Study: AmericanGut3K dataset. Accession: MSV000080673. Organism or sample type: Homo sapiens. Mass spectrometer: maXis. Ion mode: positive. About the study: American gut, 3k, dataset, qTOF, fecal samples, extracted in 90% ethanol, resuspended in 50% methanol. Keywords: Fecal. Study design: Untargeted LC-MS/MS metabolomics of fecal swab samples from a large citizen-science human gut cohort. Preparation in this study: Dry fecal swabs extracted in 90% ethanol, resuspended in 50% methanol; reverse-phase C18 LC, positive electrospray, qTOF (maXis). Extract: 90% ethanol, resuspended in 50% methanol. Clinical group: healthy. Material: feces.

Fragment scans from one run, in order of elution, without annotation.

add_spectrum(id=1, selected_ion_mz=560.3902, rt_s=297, m_z=[89.0590, 133.0851, 171.1373, 172.1409, 541.3583, 542.3616, 558.3849], y=[0.051, 0.054, 1.000, 0.117, 0.214, 0.051, 0.409])

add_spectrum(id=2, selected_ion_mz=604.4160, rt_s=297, m_z=[89.0593, 133.0848, 171.1372, 172.1404, 585.3851, 586.3877, 602.4115, 604.4157], y=[0.053, 0.074, 1.000, 0.109, 0.189, 0.059, 0.619, 0.048])

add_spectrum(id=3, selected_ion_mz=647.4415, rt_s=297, m_z=[89.0591, 133.0849, 171.1369, 172.1397, 177.1112, 629.4111, 630.4166, 647.4398], y=[0.058, 0.066, 1.000, 0.093, 0.031, 0.104, 0.032, 0.153])

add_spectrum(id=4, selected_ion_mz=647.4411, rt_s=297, m_z=[89.0581, 133.0842, 171.1371, 172.1404, 177.1103, 629.4108, 630.4149, 647.4407], y=[0.047, 0.073, 1.000, 0.105, 0.031, 0.182, 0.071, 0.339])

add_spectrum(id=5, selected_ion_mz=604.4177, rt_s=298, m_z=[89.0587, 133.0846, 171.1371, 172.1407, 585.3853, 586.3876, 602.4111, 604.4153], y=[0.065, 0.058, 1.000, 0.097, 0.176, 0.043, 0.547, 0.031])

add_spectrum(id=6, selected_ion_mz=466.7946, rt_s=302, m_z=[89.0589, 127.1111, 133.0847, 171.1372, 172.1425, 177.1122, 254.1449, 289.1756, 347.1798, 373.1384], y=[0.114, 0.066, 0.079, 1.000, 0.127, 0.070, 0.053, 0.063, 0.114, 0.059])

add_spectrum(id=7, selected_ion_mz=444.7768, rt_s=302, m_z=[89.0591, 90.0634, 127.1099, 133.0828, 166.0897, 171.1376, 172.1409, 177.1124, 188.1036, 205.1535], y=[0.056, 0.038, 0.052, 0.064, 0.081, 1.000, 0.102, 0.047, 0.042, 0.065])

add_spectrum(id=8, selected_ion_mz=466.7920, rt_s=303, m_z=[89.0581, 127.1105, 133.0865, 166.0896, 171.1365, 172.1402, 177.1131, 221.1363, 407.2028, 409.1602], y=[0.049, 0.120, 0.091, 0.044, 1.000, 0.072, 0.049, 0.056, 0.040, 0.071])

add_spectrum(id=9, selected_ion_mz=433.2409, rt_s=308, m_z=[107.0849, 119.0843, 120.0888, 135.0800, 136.0830, 281.1354, 405.1667, 415.2090, 416.2104, 423.1734], y=[0.060, 1.000, 0.120, 0.316, 0.046, 0.164, 0.078, 0.362, 0.064, 0.063])

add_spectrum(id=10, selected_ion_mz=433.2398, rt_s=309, m_z=[107.0832, 119.0844, 120.0896, 135.0790, 147.0628, 281.1355, 387.1524, 405.1595, 415.2094, 416.2099], y=[0.036, 1.000, 0.109, 0.347, 0.061, 0.132, 0.034, 0.043, 0.411, 0.097])

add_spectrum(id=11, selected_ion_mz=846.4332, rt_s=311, m_z=[119.0849, 120.0882, 135.0791, 281.1371, 295.1145, 415.2107, 416.2143, 432.2383, 433.2439, 437.1959], y=[1.000, 0.099, 0.557, 0.293, 0.071, 0.875, 0.516, 0.526, 0.146, 0.338])

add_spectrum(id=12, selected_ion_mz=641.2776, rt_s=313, m_z=[199.1458, 200.1590, 323.2568, 324.2618, 399.2036, 401.1917, 521.2341, 581.2604, 639.2986, 641.2838], y=[0.207, 0.107, 0.117, 0.111, 0.101, 0.131, 0.187, 0.380, 0.280, 1.000])

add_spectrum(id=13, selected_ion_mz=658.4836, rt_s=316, m_z=[89.0613, 117.0908, 175.1328, 185.1543, 233.1751, 234.1783, 291.2188, 349.1800, 357.1459, 658.4801], y=[0.228, 1.000, 0.813, 0.395, 0.790, 0.193, 0.339, 0.158, 0.216, 0.330])

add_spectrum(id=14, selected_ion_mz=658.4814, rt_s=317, m_z=[117.0904, 118.0942, 175.1324, 185.1534, 233.1744, 269.2074, 291.2160, 335.1653, 655.3359, 656.4576], y=[1.000, 0.261, 0.971, 0.547, 0.483, 0.389, 0.397, 0.203, 0.253, 0.168])

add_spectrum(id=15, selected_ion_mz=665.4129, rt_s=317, m_z=[116.0675, 321.2431, 323.2664, 335.1630, 336.1736, 357.0752, 357.1462, 358.1464, 661.4092, 665.4078], y=[0.118, 0.145, 0.138, 0.212, 0.350, 0.195, 0.677, 0.256, 0.300, 1.000])

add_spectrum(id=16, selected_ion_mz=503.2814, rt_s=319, m_z=[131.0849, 247.1677, 303.2382, 399.2419, 427.2350, 435.1491, 472.2290, 501.2740, 501.3180, 503.2819], y=[0.064, 0.114, 0.066, 0.061, 0.101, 0.071, 0.061, 0.097, 0.116, 1.000])

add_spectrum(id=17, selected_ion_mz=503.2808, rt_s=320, m_z=[171.1191, 173.0918, 199.1349, 289.1762, 296.6879, 345.9079, 364.2068, 435.1370, 457.2821, 503.2829], y=[0.073, 0.120, 0.056, 0.059, 0.079, 0.059, 0.066, 0.071, 0.079, 1.000])

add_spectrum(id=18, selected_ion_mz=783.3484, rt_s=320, m_z=[89.0580, 197.1292, 207.1714, 299.1978, 323.2583, 663.2979, 724.3511, 759.4295, 780.4927, 783.3458], y=[0.211, 0.144, 0.141, 0.164, 0.231, 0.224, 0.278, 0.134, 0.147, 1.000])

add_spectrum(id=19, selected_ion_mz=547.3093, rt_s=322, m_z=[89.0575, 122.0659, 133.1039, 171.1361, 229.1885, 263.1995, 413.2432, 539.2772, 544.3404, 547.3129], y=[0.044, 0.044, 0.077, 0.059, 0.049, 0.055, 0.058, 0.044, 0.066, 1.000])

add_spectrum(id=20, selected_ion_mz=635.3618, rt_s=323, m_z=[133.0837, 191.1426, 199.1446, 257.1840, 295.1754, 331.1885, 557.2936, 579.2845, 633.3796, 635.3628], y=[0.153, 0.100, 0.088, 0.105, 0.105, 0.228, 0.099, 0.107, 0.233, 1.000])

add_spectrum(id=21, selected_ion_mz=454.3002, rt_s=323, m_z=[127.1101, 171.1373, 172.1393, 282.2751, 339.1809, 370.1467, 405.1640, 406.1650, 452.7676, 454.2986], y=[0.031, 1.000, 0.050, 0.067, 0.031, 0.042, 0.038, 0.034, 0.038, 0.200])

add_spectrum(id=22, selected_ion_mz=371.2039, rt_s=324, m_z=[93.0564, 135.0796, 166.0367, 210.1478, 222.0878, 255.0004, 336.3369, 364.2290, 369.2200, 371.2034], y=[0.013, 0.018, 0.013, 0.013, 0.033, 0.013, 0.014, 0.013, 0.018, 1.000])

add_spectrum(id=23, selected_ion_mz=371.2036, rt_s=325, m_z=[149.1262, 150.1257, 168.9508, 183.0751, 237.1797, 289.2481, 317.1877, 328.1985, 347.1945, 371.2040], y=[0.014, 0.019, 0.017, 0.017, 0.017, 0.015, 0.020, 0.026, 0.013, 1.000])

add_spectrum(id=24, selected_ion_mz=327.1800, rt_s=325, m_z=[91.0530, 105.0419, 133.0636, 140.9951, 149.1330, 199.0350, 227.1758, 231.0709, 267.1971, 327.1793], y=[0.197, 0.070, 0.077, 0.075, 0.168, 0.066, 0.066, 0.082, 0.086, 1.000])

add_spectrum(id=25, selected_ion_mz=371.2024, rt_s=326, m_z=[149.1309, 214.7717, 249.1963, 270.1051, 276.9996, 277.2204, 329.2053, 346.2116, 346.6668, 371.2033], y=[0.025, 0.022, 0.026, 0.022, 0.029, 0.021, 0.027, 0.027, 0.021, 1.000])

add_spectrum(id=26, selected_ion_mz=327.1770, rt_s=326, m_z=[81.0690, 85.0996, 91.0517, 131.0830, 149.1308, 195.0484, 259.1347, 308.1895, 317.1763, 327.1785], y=[0.079, 0.102, 0.147, 0.086, 0.160, 0.081, 0.086, 0.097, 0.076, 1.000])

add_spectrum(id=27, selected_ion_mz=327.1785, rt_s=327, m_z=[81.0365, 86.1061, 97.0606, 105.0649, 171.1347, 185.0269, 218.1027, 227.0732, 238.1885, 327.1748], y=[0.100, 0.081, 0.069, 0.085, 0.078, 0.128, 0.081, 0.083, 0.116, 1.000])

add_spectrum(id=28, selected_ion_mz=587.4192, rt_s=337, m_z=[89.0588, 133.0848, 199.1685, 200.1720, 569.3892, 570.3943, 587.4171], y=[0.052, 0.053, 1.000, 0.128, 0.116, 0.041, 0.108])

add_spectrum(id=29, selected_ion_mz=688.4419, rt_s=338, m_z=[87.0426, 133.0853, 177.1105, 199.1680, 200.1740, 331.2626, 349.1876, 363.2058, 671.4191, 688.4462], y=[0.072, 0.098, 0.070, 1.000, 0.215, 0.048, 0.050, 0.078, 0.061, 0.560])

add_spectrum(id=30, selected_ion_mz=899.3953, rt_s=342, m_z=[183.1165, 337.2140, 337.2486, 481.2880, 837.3989, 839.3643, 840.3859, 841.4929, 897.4068, 899.3851], y=[0.123, 0.166, 0.126, 0.121, 0.158, 0.131, 0.156, 0.123, 0.807, 1.000])

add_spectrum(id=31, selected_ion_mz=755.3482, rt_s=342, m_z=[133.0847, 576.2878, 633.3254, 635.3184, 693.3504, 694.3669, 695.3217, 752.4106, 753.3761, 755.3508], y=[0.115, 0.124, 0.143, 0.118, 0.115, 0.158, 0.212, 0.153, 0.666, 1.000])

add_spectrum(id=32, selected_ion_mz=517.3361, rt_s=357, m_z=[133.0851, 147.1183, 149.1298, 381.2515, 441.2832, 442.2959, 449.1616, 514.3598, 515.3333, 517.3296], y=[0.121, 0.097, 0.108, 0.108, 0.222, 0.114, 0.184, 0.191, 0.148, 1.000])

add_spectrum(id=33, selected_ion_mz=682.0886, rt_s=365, m_z=[89.0588, 133.0847, 177.1106, 221.1369, 247.2053, 407.2016, 679.4239, 680.0984, 680.4388, 682.0877], y=[0.655, 0.856, 0.866, 0.687, 0.360, 0.424, 0.367, 0.360, 0.955, 1.000])

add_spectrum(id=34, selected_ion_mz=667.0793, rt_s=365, m_z=[89.0582, 133.0851, 175.0930, 177.1096, 221.1368, 247.2052, 661.7324, 664.4575, 665.4260, 667.0752], y=[0.410, 0.795, 0.312, 0.460, 0.408, 0.335, 0.351, 0.408, 0.761, 1.000])

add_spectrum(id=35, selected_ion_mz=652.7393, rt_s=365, m_z=[87.0432, 89.0582, 133.0854, 144.0772, 166.0885, 177.1127, 451.2301, 650.7540, 651.0891, 652.7388], y=[0.289, 1.000, 0.798, 0.281, 0.232, 0.496, 0.275, 0.272, 0.281, 0.399])

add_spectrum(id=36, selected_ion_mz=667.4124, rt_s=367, m_z=[89.0568, 133.0850, 177.1091, 221.1366, 247.2045, 291.2267, 333.2123, 665.4257, 665.7502, 667.4135], y=[0.849, 0.939, 0.306, 0.451, 0.371, 0.338, 0.299, 0.634, 0.420, 1.000])

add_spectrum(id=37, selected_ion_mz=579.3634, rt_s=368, m_z=[89.0592, 121.0638, 133.0858, 144.0770, 166.0885, 177.1109, 221.1376, 227.1987, 291.2311, 579.3565], y=[0.987, 0.221, 1.000, 0.257, 0.294, 0.662, 0.357, 0.345, 0.223, 0.404])

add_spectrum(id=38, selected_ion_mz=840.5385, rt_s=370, m_z=[227.2002, 228.2029, 639.3548, 836.5835, 837.5030, 837.5801, 838.0060, 838.5091, 839.0090, 840.5375], y=[0.032, 0.022, 0.015, 0.032, 0.053, 0.013, 0.056, 0.026, 0.016, 1.000])

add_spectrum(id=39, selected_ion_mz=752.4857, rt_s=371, m_z=[89.0587, 133.0851, 227.1996, 228.2024, 551.3054, 749.4506, 749.9531, 750.4551, 752.4860], y=[0.015, 0.022, 0.022, 0.021, 0.032, 0.047, 0.034, 0.022, 1.000])

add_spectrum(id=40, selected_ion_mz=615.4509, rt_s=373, m_z=[89.0592, 133.0852, 227.2000, 228.2030, 597.4209, 598.4261, 615.4513], y=[0.047, 0.053, 1.000, 0.155, 0.173, 0.057, 0.180])

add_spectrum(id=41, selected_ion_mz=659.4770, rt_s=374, m_z=[89.0587, 133.0849, 227.1996, 228.2031, 641.4469, 642.4512, 659.4781], y=[0.048, 0.060, 1.000, 0.156, 0.087, 0.036, 0.177])

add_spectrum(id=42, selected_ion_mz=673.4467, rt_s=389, m_z=[89.0575, 129.0956, 133.0828, 159.1004, 165.0887, 221.1358, 227.2030, 670.9460, 671.4420, 673.4464], y=[0.059, 0.042, 0.101, 0.042, 0.055, 0.042, 0.043, 0.088, 0.160, 1.000])

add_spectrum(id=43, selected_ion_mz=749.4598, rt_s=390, m_z=[143.1061, 175.0926, 227.2027, 273.2196, 745.5212, 746.4653, 746.5353, 747.4488, 747.9475, 749.4677], y=[0.089, 0.075, 0.181, 0.074, 0.104, 0.122, 0.140, 0.277, 0.112, 1.000])

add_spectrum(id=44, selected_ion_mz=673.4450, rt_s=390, m_z=[89.0567, 133.0848, 163.1069, 241.2113, 247.2056, 590.4355, 670.9323, 671.3669, 671.4416, 673.4495], y=[0.097, 0.099, 0.061, 0.068, 0.111, 0.077, 0.101, 0.074, 0.102, 1.000])

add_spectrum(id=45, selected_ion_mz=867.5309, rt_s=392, m_z=[89.0590, 227.2012, 228.2034, 620.3749, 787.4145, 863.5733, 864.5499, 865.4514, 865.5314, 867.5287], y=[0.156, 0.168, 0.065, 0.053, 0.051, 0.185, 0.132, 0.069, 0.107, 1.000])

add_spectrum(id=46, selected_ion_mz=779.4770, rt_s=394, m_z=[89.0584, 133.0852, 227.2009, 228.2012, 325.2717, 775.5178, 776.4745, 776.5264, 777.4871, 779.4775], y=[0.016, 0.022, 0.044, 0.043, 0.032, 0.089, 0.031, 0.050, 0.097, 1.000])

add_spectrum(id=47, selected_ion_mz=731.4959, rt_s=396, m_z=[89.0586, 133.0860, 227.1996, 228.2026, 731.4902], y=[0.043, 0.047, 1.000, 0.193, 0.224])

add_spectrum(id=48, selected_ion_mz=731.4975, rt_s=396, m_z=[227.1998, 228.2027, 731.4943], y=[1.000, 0.116, 0.266])

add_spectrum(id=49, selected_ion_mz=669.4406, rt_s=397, m_z=[89.0575, 133.0819, 227.1985, 228.2016, 325.2693, 487.3083, 547.3235, 607.3434, 666.3921, 667.3693], y=[0.116, 0.098, 1.000, 0.177, 0.159, 0.073, 0.141, 0.188, 0.101, 0.689])

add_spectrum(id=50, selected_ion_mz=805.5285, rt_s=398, m_z=[132.0861, 133.0844, 221.1349, 227.2003, 307.2616, 325.2715, 691.3856, 749.4081, 801.5824, 805.5276], y=[0.025, 0.042, 0.022, 0.055, 0.028, 0.022, 0.031, 0.054, 0.038, 1.000])

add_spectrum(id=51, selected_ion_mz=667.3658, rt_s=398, m_z=[133.0855, 227.2005, 228.1999, 307.2621, 325.2725, 547.3229, 607.3436, 664.3818, 665.3879, 667.3675], y=[0.145, 1.000, 0.137, 0.177, 0.207, 0.178, 0.265, 0.134, 0.265, 0.962])

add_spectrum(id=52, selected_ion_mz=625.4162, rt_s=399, m_z=[227.2003, 228.2017, 245.9370, 247.9331, 393.9678, 455.9836, 540.0059, 558.0160, 622.0295, 623.0306], y=[0.219, 0.034, 0.044, 0.040, 0.038, 0.034, 0.067, 0.037, 1.000, 0.311])

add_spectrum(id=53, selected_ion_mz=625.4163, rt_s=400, m_z=[227.2002, 228.2039, 245.9362, 393.9700, 475.9931, 477.9875, 540.0060, 622.0291, 623.0335], y=[0.208, 0.031, 0.039, 0.031, 0.032, 0.031, 0.085, 1.000, 0.269])

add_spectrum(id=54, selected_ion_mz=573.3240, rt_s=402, m_z=[177.1065, 255.2326, 259.2465, 293.2021, 439.3008, 501.3022, 502.2981, 570.3431, 570.8493, 573.3256], y=[0.032, 0.168, 0.039, 0.036, 0.034, 0.033, 0.040, 0.046, 0.059, 1.000])

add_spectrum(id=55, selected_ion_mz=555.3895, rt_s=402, m_z=[227.1996, 228.2027, 255.2319, 509.3663, 553.3040, 555.3905], y=[1.000, 0.147, 0.166, 0.035, 0.064, 0.131])

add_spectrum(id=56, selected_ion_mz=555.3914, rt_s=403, m_z=[227.2001, 228.2027, 255.2313, 553.3094, 555.3947], y=[1.000, 0.117, 0.135, 0.032, 0.108])

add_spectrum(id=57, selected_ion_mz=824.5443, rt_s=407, m_z=[255.2323, 256.2342, 595.3240, 820.5898, 824.5442], y=[0.032, 0.023, 0.017, 0.021, 1.000])

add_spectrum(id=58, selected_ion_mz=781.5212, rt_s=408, m_z=[779.5146, 781.5212], y=[1.000, 0.104])

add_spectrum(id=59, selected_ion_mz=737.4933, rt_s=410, m_z=[735.4875, 737.4932], y=[1.000, 0.103])

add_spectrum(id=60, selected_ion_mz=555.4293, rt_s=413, m_z=[255.2312, 256.2344, 537.3992, 538.4044, 555.4299], y=[1.000, 0.168, 0.179, 0.054, 0.071])

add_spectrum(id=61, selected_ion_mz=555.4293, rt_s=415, m_z=[255.2312, 256.2348, 537.3991, 538.4038, 555.4301], y=[1.000, 0.179, 0.147, 0.047, 0.064])

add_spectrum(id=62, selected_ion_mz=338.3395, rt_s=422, m_z=[121.0961, 135.1165, 137.1293, 139.1173, 209.1886, 234.0801, 241.2460, 303.2996, 321.3093, 338.3439], y=[0.192, 0.217, 0.200, 0.200, 0.183, 0.192, 0.283, 0.200, 0.500, 1.000])

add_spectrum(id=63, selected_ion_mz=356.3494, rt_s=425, m_z=[97.0992, 125.1286, 311.3166, 321.3187, 331.3025, 332.3046, 338.3361, 339.3511, 354.3220, 354.4085], y=[0.125, 0.130, 0.116, 0.163, 0.224, 0.202, 1.000, 0.205, 0.116, 0.108])

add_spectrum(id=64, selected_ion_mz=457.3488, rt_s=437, m_z=[98.9845, 124.0819, 146.0874, 227.2047, 288.1873, 307.2620, 308.2646, 309.2762, 396.2127, 457.3486], y=[0.019, 0.040, 0.019, 0.028, 0.019, 0.121, 0.043, 0.038, 0.018, 1.000])

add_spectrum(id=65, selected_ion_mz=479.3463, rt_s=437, m_z=[89.0573, 133.0837, 141.0775, 161.1408, 218.2312, 239.1616, 269.2449, 283.2599, 284.2639, 389.7782], y=[0.257, 0.802, 0.287, 0.235, 0.243, 0.265, 0.279, 1.000, 0.279, 0.345])

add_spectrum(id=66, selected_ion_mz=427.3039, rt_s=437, m_z=[135.1136, 137.1327, 139.1548, 289.2882, 307.2544, 336.3206, 395.2819, 397.2191, 425.2847, 427.3047], y=[0.036, 0.057, 0.070, 0.046, 0.034, 0.037, 0.039, 0.037, 0.084, 1.000])

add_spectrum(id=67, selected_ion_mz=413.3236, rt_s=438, m_z=[81.0649, 121.1034, 123.1155, 151.0966, 216.9619, 293.7113, 307.2648, 308.2942, 309.0891, 413.3218], y=[0.051, 0.083, 0.064, 0.102, 0.055, 0.051, 0.228, 0.049, 0.074, 1.000])

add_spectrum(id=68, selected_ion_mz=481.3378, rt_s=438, m_z=[80.0560, 89.0583, 124.0813, 133.0845, 177.1119, 239.2339, 283.2624, 284.2631, 479.3346, 479.3922], y=[0.039, 0.222, 0.049, 0.257, 0.130, 0.063, 1.000, 0.236, 0.376, 0.061])

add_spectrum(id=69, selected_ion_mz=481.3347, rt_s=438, m_z=[89.0585, 95.0850, 133.0851, 177.1108, 199.1253, 221.1349, 283.2625, 284.2636, 479.3315], y=[0.140, 0.038, 0.188, 0.162, 0.032, 0.042, 1.000, 0.201, 0.114])

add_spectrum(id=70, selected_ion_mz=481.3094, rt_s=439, m_z=[87.0428, 89.0582, 133.0839, 134.0874, 177.1088, 221.1369, 283.2626, 284.2651, 479.3370, 481.3063], y=[0.037, 0.118, 0.144, 0.025, 0.091, 0.032, 0.741, 0.200, 0.064, 1.000])

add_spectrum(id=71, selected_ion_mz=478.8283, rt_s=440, m_z=[89.0583, 133.0853, 155.0975, 177.1108, 283.2623, 284.2670], y=[0.170, 0.165, 0.030, 0.049, 1.000, 0.102])

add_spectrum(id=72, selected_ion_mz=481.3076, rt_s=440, m_z=[89.0584, 133.0847, 177.1104, 221.1360, 239.2347, 283.2628, 284.2662, 479.3477, 481.3068], y=[0.129, 0.111, 0.056, 0.023, 0.031, 0.543, 0.096, 0.021, 1.000])

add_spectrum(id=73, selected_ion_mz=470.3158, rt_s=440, m_z=[89.0574, 95.0842, 109.0998, 177.1087, 188.1029, 239.2356, 240.2359, 283.2623, 284.2643, 470.3094], y=[0.097, 0.035, 0.036, 0.046, 0.049, 0.129, 0.037, 1.000, 0.236, 0.056])

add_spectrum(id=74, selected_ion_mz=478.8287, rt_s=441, m_z=[87.0418, 89.0582, 124.0828, 133.0838, 155.0985, 177.1092, 239.2388, 254.1433, 283.2630, 284.2660], y=[0.036, 0.118, 0.034, 0.174, 0.038, 0.077, 0.072, 0.034, 1.000, 0.145])

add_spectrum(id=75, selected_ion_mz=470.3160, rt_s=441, m_z=[85.0993, 89.0588, 133.0848, 144.0745, 166.0891, 188.1032, 239.2365, 283.2622, 284.2679, 470.3186], y=[0.064, 0.092, 0.067, 0.080, 0.071, 0.043, 0.117, 1.000, 0.240, 0.094])

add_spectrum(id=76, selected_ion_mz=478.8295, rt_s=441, m_z=[89.0584, 133.0862, 134.0934, 177.1098, 239.2323, 255.2311, 283.2612, 284.2652, 285.2640, 466.9446], y=[0.135, 0.152, 0.037, 0.066, 0.068, 0.295, 1.000, 0.168, 0.046, 0.036])

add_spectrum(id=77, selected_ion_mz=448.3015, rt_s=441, m_z=[89.0584, 98.9828, 133.0871, 171.1360, 239.2367, 255.2314, 283.2621, 284.2667, 377.2141, 416.3562], y=[0.094, 0.109, 0.090, 0.193, 0.250, 0.058, 1.000, 0.262, 0.061, 0.047])

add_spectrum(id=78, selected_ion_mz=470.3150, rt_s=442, m_z=[85.1023, 89.0574, 133.0832, 166.0910, 177.1122, 239.2358, 283.2633, 284.2674, 322.3041, 470.3182], y=[0.062, 0.059, 0.100, 0.067, 0.077, 0.075, 1.000, 0.119, 0.040, 0.106])

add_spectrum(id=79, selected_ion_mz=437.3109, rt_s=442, m_z=[81.0710, 89.0581, 98.9824, 109.1035, 133.0858, 177.1110, 221.1366, 283.2624, 284.2631, 318.2045], y=[0.051, 0.445, 0.320, 0.105, 0.458, 0.158, 0.067, 1.000, 0.153, 0.058])

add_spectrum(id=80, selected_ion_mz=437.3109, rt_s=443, m_z=[85.0999, 87.0451, 89.0575, 98.9838, 133.0855, 175.0948, 177.1120, 239.2371, 283.2617, 284.2681], y=[0.046, 0.057, 0.186, 0.228, 0.280, 0.046, 0.197, 0.055, 1.000, 0.157])

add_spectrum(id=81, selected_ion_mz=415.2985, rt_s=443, m_z=[87.0424, 89.0582, 95.0830, 117.0885, 123.1147, 133.0864, 177.1096, 239.2335, 283.2631, 284.2695], y=[0.073, 0.423, 0.119, 0.083, 0.114, 0.395, 0.268, 0.109, 1.000, 0.147])

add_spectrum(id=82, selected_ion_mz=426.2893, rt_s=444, m_z=[87.0415, 95.0830, 109.1023, 123.1125, 179.1803, 225.1871, 239.2309, 283.2629, 284.2713, 391.2557], y=[0.088, 0.157, 0.088, 0.082, 0.085, 0.101, 0.121, 1.000, 0.359, 0.085])

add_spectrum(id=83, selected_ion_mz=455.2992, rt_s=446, m_z=[103.0375, 171.1471, 178.9131, 200.0095, 211.1377, 283.2781, 334.7352, 421.8550, 453.3154, 455.2988], y=[0.055, 0.070, 0.068, 0.047, 0.068, 0.091, 0.057, 0.060, 0.102, 1.000])

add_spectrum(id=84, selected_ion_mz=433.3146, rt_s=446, m_z=[95.0816, 98.9816, 136.9729, 177.1085, 255.1889, 255.2323, 256.2351, 283.2541, 355.2865, 377.1353], y=[0.070, 0.268, 0.081, 0.098, 0.122, 1.000, 0.190, 0.076, 0.084, 0.100])

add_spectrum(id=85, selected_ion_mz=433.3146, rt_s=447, m_z=[81.0697, 98.9839, 156.9911, 171.1347, 175.0999, 199.1693, 235.2401, 255.2293, 256.2346, 283.2596], y=[0.082, 0.574, 0.077, 0.108, 0.091, 0.080, 0.082, 1.000, 0.179, 0.233])

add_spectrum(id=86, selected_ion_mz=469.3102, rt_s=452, m_z=[133.0974, 163.1436, 165.1590, 182.1138, 205.1882, 283.2694, 289.2959, 299.2763, 466.3318, 469.3143], y=[0.021, 0.028, 0.021, 0.028, 0.029, 0.050, 0.026, 0.023, 0.037, 1.000])

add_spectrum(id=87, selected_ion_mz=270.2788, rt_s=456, m_z=[85.0999, 270.2772], y=[0.015, 1.000])

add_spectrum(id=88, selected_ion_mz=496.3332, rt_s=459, m_z=[89.0611, 133.0881, 155.0987, 161.1289, 177.1105, 283.2617, 284.2639, 477.3192, 494.5590, 496.3289], y=[0.588, 0.261, 0.223, 0.246, 0.322, 0.986, 0.303, 0.232, 0.332, 1.000])

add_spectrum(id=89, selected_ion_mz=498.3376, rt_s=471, m_z=[89.0589, 133.0853, 134.0866, 155.0934, 177.1130, 227.1999, 311.2926, 312.2969, 495.8332, 498.3438], y=[0.131, 0.285, 0.083, 0.085, 0.260, 0.156, 1.000, 0.308, 0.097, 0.311])

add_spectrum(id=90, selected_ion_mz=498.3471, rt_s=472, m_z=[89.0589, 124.0820, 133.0856, 177.1093, 311.2926, 312.2982, 495.3192, 495.8288, 496.3376, 498.3435], y=[0.207, 0.043, 0.226, 0.145, 1.000, 0.369, 0.115, 0.148, 0.057, 0.143])

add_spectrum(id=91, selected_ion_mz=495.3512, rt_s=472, m_z=[89.0584, 133.0848, 171.1355, 177.1103, 221.1383, 227.1984, 265.1618, 311.2939, 312.2987], y=[0.278, 0.296, 0.047, 0.190, 0.034, 0.050, 0.038, 1.000, 0.239])

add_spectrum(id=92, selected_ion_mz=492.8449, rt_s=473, m_z=[87.0424, 89.0594, 133.0850, 155.0996, 171.1347, 177.1108, 221.1360, 297.2787, 311.2939, 312.2977], y=[0.041, 0.156, 0.136, 0.034, 0.035, 0.040, 0.042, 0.059, 1.000, 0.138])

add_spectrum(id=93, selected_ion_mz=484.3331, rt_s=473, m_z=[81.0684, 83.0847, 85.0996, 89.0585, 133.0846, 267.2704, 311.2946, 312.2977], y=[0.034, 0.063, 0.032, 0.037, 0.046, 0.039, 1.000, 0.198])

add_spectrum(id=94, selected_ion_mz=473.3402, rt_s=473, m_z=[87.0434, 89.0589, 133.0842, 171.1365, 177.1115, 227.2003, 311.2935, 312.2992, 471.3309], y=[0.050, 0.198, 0.303, 0.063, 0.152, 0.139, 1.000, 0.244, 0.049])

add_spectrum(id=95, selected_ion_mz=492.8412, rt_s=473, m_z=[87.0411, 89.0589, 95.0852, 133.0853, 177.1121, 221.1398, 297.2723, 311.2936, 312.2979, 484.3336], y=[0.033, 0.187, 0.031, 0.197, 0.100, 0.045, 0.071, 1.000, 0.152, 0.042])

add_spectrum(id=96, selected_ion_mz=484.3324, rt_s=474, m_z=[89.0576, 123.1134, 133.0860, 137.1315, 144.0770, 166.0871, 267.2679, 311.2939, 312.2977, 313.2999], y=[0.102, 0.055, 0.126, 0.043, 0.055, 0.066, 0.121, 1.000, 0.225, 0.044])

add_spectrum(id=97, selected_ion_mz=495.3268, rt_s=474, m_z=[89.0583, 90.0625, 133.0838, 134.0892, 155.0988, 177.1100, 311.2940, 312.2954, 313.3033, 495.3222], y=[0.110, 0.029, 0.248, 0.027, 0.027, 0.108, 0.878, 0.233, 0.027, 1.000])

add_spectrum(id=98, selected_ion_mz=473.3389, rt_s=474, m_z=[89.0587, 133.0845, 177.1100, 221.1361, 227.1992, 267.2688, 283.2624, 311.2930, 312.2967, 313.2997], y=[0.194, 0.285, 0.157, 0.073, 0.069, 0.050, 0.074, 1.000, 0.244, 0.048])

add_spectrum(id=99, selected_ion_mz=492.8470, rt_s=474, m_z=[89.0585, 133.0856, 177.1094, 210.1136, 221.1405, 265.1633, 267.2687, 297.2814, 311.2943, 312.2966], y=[0.363, 0.118, 0.115, 0.045, 0.053, 0.040, 0.045, 0.040, 1.000, 0.200])

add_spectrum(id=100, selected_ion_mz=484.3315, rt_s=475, m_z=[89.0576, 109.1008, 133.0902, 166.0853, 177.1120, 188.1020, 267.2692, 268.2746, 311.2938, 312.2948], y=[0.078, 0.070, 0.040, 0.047, 0.061, 0.043, 0.063, 0.043, 1.000, 0.279])

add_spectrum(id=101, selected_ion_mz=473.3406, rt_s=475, m_z=[89.0595, 124.0817, 133.0846, 134.0858, 177.1102, 221.1367, 311.2927, 312.2973, 313.2968, 471.3328], y=[0.252, 0.038, 0.252, 0.043, 0.109, 0.049, 1.000, 0.208, 0.037, 0.041])

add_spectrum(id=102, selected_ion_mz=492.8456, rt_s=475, m_z=[80.0558, 89.0597, 95.0827, 133.0842, 177.1111, 221.1351, 267.2731, 311.2927, 312.2929, 362.2390], y=[0.056, 0.182, 0.044, 0.179, 0.134, 0.055, 0.050, 1.000, 0.185, 0.048])

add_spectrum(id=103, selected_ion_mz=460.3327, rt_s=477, m_z=[89.0600, 97.0990, 105.0427, 283.2628, 284.2628, 285.2756, 311.2930, 312.2993, 314.2992, 329.6904], y=[0.142, 0.049, 0.056, 1.000, 0.176, 0.050, 0.716, 0.135, 0.069, 0.069])

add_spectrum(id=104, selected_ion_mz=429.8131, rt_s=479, m_z=[85.1002, 89.0581, 133.0837, 171.1350, 177.1051, 274.1698, 283.2607, 311.2942, 312.2982, 427.2991], y=[0.059, 0.212, 0.241, 0.054, 0.053, 0.040, 0.064, 1.000, 0.192, 0.054])

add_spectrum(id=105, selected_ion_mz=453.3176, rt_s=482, m_z=[98.9838, 179.9378, 252.9827, 311.2372, 311.2963, 347.3230, 357.3913, 423.3316, 451.1013, 453.3159], y=[0.156, 0.042, 0.038, 0.088, 0.088, 0.051, 0.061, 0.072, 0.061, 1.000])

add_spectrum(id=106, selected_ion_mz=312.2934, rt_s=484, m_z=[83.0853, 93.0714, 109.1014, 121.1008, 130.1197, 176.0076, 270.2751, 271.2747, 276.1601, 312.2979], y=[0.079, 0.042, 0.053, 0.071, 0.038, 0.042, 0.065, 0.037, 0.044, 1.000])

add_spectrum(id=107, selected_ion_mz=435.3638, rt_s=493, m_z=[89.0623, 98.9825, 116.9910, 151.0695, 210.1758, 267.1698, 286.1140, 311.2955, 312.2941, 433.2863], y=[0.047, 1.000, 0.166, 0.043, 0.043, 0.143, 0.048, 0.545, 0.146, 0.074])

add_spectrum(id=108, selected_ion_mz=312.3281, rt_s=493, m_z=[83.0866, 97.1015, 125.1308, 150.0760, 175.0586, 211.0590, 236.9051, 270.2763, 309.3368, 310.3062], y=[0.484, 0.237, 0.312, 0.226, 0.247, 0.323, 0.269, 1.000, 0.323, 0.763])

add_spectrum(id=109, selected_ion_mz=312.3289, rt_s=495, m_z=[85.0988, 111.1136, 112.9406, 178.1303, 309.2978, 310.3147, 312.3259], y=[0.065, 0.068, 0.080, 0.080, 0.053, 0.183, 1.000])

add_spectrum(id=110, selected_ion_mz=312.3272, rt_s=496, m_z=[79.0181, 88.0759, 109.1045, 191.1427, 212.0870, 215.0553, 268.2076, 270.2750, 310.0146], y=[0.500, 0.584, 0.771, 0.500, 0.500, 0.479, 0.479, 1.000, 0.479])

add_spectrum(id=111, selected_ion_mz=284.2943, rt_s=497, m_z=[99.0439, 237.8746, 241.0639, 242.2844, 259.8909, 284.2968], y=[0.062, 0.038, 0.088, 0.064, 0.050, 1.000])

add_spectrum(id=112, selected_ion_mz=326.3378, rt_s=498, m_z=[97.1012, 98.9835, 129.0726, 131.0848, 171.1159, 189.1641, 285.2859, 307.2215, 324.3264, 326.3407], y=[0.113, 0.116, 0.125, 0.095, 0.080, 0.083, 0.110, 0.089, 0.092, 1.000])

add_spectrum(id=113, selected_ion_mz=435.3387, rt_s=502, m_z=[98.9831, 116.9949, 180.9823, 242.2699, 433.3040], y=[1.000, 0.144, 0.032, 0.031, 0.063])

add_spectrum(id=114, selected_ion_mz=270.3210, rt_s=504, m_z=[85.1020, 98.9852, 99.1066, 235.1346], y=[0.556, 1.000, 0.622, 0.422])

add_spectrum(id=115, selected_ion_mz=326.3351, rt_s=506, m_z=[284.2952, 285.2959], y=[1.000, 0.223])

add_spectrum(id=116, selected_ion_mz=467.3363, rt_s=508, m_z=[87.0455, 117.0906, 123.0960, 125.0968, 219.2110, 227.2073, 231.2119, 407.0009, 465.2393, 467.3320], y=[0.084, 0.084, 0.089, 0.081, 0.081, 0.218, 0.089, 0.109, 0.218, 1.000])

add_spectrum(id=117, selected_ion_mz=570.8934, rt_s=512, m_z=[81.0302, 115.1115, 117.0890, 173.1488, 174.1553, 185.1340, 214.1548, 227.1983, 231.1996, 243.1752], y=[0.519, 0.538, 0.750, 1.000, 0.484, 0.258, 0.742, 0.680, 0.338, 0.258])

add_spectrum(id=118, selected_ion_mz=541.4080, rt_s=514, m_z=[87.0447, 89.0620, 175.1315, 227.1911, 282.2842, 306.2898, 328.6617, 462.1597, 538.5380, 541.4056], y=[0.111, 0.086, 0.056, 0.079, 0.127, 0.061, 0.066, 0.058, 0.165, 1.000])
